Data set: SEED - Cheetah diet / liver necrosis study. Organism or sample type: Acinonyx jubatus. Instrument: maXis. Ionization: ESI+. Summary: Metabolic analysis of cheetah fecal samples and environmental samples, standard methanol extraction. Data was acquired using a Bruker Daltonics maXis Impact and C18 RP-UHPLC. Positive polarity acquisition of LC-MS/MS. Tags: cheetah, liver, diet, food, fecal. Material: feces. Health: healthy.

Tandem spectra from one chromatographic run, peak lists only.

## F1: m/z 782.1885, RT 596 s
large (33-100%):
782.187
medium (8-33%):
300.064	355.071	356.069	357.070	358.074	361.030
small (0-8%):
149.047	281.054	283.049	299.061	301.064	341.019	343.019	360.029	363.023	373.099	431.087

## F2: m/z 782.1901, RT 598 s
large (33-100%):
782.188
medium (8-33%):
223.063	301.063	355.074	356.074	357.067	358.069
small (0-8%):
190.903	239.093	283.047	299.075	300.066	361.029	371.104	372.107	373.106	374.098	587.548

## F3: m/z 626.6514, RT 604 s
large (33-100%):
623.032	624.036
medium (8-33%):
541.010	625.037
small (0-8%):
190.904	291.938	331.957	393.972	394.975	415.975	455.993	477.002	477.994	478.990	540.002	542.013	559.022	622.037

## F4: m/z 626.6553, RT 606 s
large (33-100%):
623.033	624.034
medium (8-33%):
541.012	625.032
small (0-8%):
190.902	269.938	287.945	331.953	393.972	394.970	456.989	475.983	476.997	477.997	478.994	540.007	542.012	559.019

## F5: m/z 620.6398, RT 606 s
large (33-100%):
477.991	540.008
medium (8-33%):
331.954	393.971	413.977	415.974	455.990	475.996	541.010	558.018
small (0-8%):
125.992	289.943	351.960	353.956	395.967	457.985	478.989	559.020

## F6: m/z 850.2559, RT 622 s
large (33-100%):
299.063	355.072	356.073	371.101
medium (8-33%):
223.065	281.051	285.011	297.083	300.062	341.017	357.066	359.031	360.027	372.104	429.090	430.093	446.123
small (0-8%):
286.008

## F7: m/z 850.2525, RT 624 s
large (33-100%):
355.071	356.072	371.101
medium (8-33%):
223.065	225.044	281.051	285.011	297.081	299.063	341.018	357.066	359.030	360.029	372.102	373.095	429.091	430.090	445.119

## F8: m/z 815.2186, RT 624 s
large (33-100%):
239.094	281.051	299.066	355.070	356.071
medium (8-33%):
147.068	149.045	167.056	221.082	225.042	267.003	285.013	300.065	341.018	357.070	359.026	400.980	415.036

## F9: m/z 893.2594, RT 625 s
large (33-100%):
355.071
medium (8-33%):
149.049	223.065	239.095	281.050	285.012	299.062	341.019	356.074	357.069	359.031	371.102	373.083	429.089	430.086
small (0-8%):
167.055	372.100	415.041

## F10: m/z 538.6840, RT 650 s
large (33-100%):
282.281
medium (8-33%):
190.901	223.065	281.294	283.287	285.010	286.012	299.306	318.791	336.801	355.071	356.070	363.789	381.798	408.789	426.801	471.798
small (0-8%):
299.065

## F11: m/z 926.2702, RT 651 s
large (33-100%):
355.070	356.072	359.027	371.100	429.089
medium (8-33%):
223.066	281.055	285.009	299.062	300.065	341.020	357.069	358.071	372.101	373.100	430.092	431.088	445.122

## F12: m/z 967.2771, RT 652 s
large (33-100%):
355.070	429.088	430.087
medium (8-33%):
149.045	223.063	239.095	285.014	299.060	341.018	342.018	356.070	357.068	359.032	360.034	371.101	372.104	373.092	445.119

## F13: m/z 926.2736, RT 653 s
large (33-100%):
355.071	356.070	357.067	359.030	371.104	429.089
medium (8-33%):
223.064	281.048	285.010	299.065	341.022	358.068	360.030	372.106	373.097	430.094	431.083	445.121

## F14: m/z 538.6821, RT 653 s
large (33-100%):
282.280
medium (8-33%):
190.901	281.296	283.286	285.010	299.061	299.304	318.794	336.808	354.815	355.071	363.788	381.801	408.787	426.799	453.783	454.780	471.793

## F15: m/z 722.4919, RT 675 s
large (33-100%):
495.268	551.329	552.333	607.392	608.395	663.455	685.437
medium (8-33%):
439.203	496.270	664.458	686.441
small (0-8%):
440.209	497.274	551.251	553.339	609.407	665.462	687.458

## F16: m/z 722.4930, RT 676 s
large (33-100%):
495.267	496.269	551.329	552.332	607.391	608.393	663.454	685.438
medium (8-33%):
439.205	609.401	664.456	686.436
small (0-8%):
384.146	440.210	497.269	553.333	610.397	665.466

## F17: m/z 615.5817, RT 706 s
large (33-100%):
615.581

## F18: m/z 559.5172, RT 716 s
large (33-100%):
559.518
medium (8-33%):
158.964

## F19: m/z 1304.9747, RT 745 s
large (33-100%):
701.963	703.958
medium (8-33%):
622.025	683.960	702.968	711.962	713.954	1304.967
small (0-8%):
230.895	681.950	684.953	685.963	701.866	704.962	705.983

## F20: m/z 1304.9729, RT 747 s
large (33-100%):
701.964	703.955
medium (8-33%):
683.967	702.970	711.959	713.954	1304.977
small (0-8%):
204.086	685.911	685.959	704.958
